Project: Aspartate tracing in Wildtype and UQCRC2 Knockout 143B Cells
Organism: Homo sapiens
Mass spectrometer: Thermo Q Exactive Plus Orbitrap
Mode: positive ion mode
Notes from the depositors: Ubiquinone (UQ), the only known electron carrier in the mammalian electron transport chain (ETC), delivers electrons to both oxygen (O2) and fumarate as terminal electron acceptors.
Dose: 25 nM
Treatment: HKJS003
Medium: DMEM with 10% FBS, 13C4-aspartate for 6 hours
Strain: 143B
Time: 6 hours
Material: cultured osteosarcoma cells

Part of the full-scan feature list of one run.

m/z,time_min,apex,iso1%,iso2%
258.110,11.30,1.1e6,-,-
88.076,11.37,9.4e6,-,-
119.086,11.37,5.1e5,-,-
74.097,11.42,7.7e6,-,-
144.982,11.42,1.5e6,-,-
171.149,11.45,7.9e6,-,-
98.984,11.45,1.5e6,-,-
88.076,11.54,9.6e6,-,-
74.097,11.54,8.7e6,-,-
116.071,11.57,4.4e5,7,-
133.097,11.57,3.3e5,-,-
74.097,11.69,8.7e6,-,-
203.006,11.79,3.2e5,-,-
161.128,11.79,3.0e5,-,-
88.076,11.86,9.3e6,-,-
149.023,11.86,1.6e6,-,-
114.091,11.86,7.1e5,-,-
215.154,11.91,7.7e5,14,-
171.149,11.96,7.5e6,-,-
98.984,12.13,1.4e6,-,-
123.055,12.15,4.1e6,-,-
119.086,12.15,5.1e5,-,-
113.107,12.18,1.8e6,-,-
74.097,12.20,8.9e6,-,-
88.076,12.30,1.0e7,-,-
171.149,12.30,7.8e6,-,-
98.984,12.30,1.4e6,-,-
123.040,12.30,9.1e5,12,-
147.113,12.32,7.6e5,-,-
74.097,12.37,8.1e6,-,-
215.154,12.40,8.7e5,15,-
104.107,12.40,8.5e5,-,-
113.107,12.42,1.8e6,-,-
147.113,12.49,3.4e6,-,-
119.086,12.52,5.0e5,-,-
246.181,12.54,6.9e5,14,-
98.984,12.57,1.4e6,-,-
147.113,12.59,3.8e6,7,-
130.086,12.59,2.6e6,7,-
137.071,12.59,1.6e6,-,-
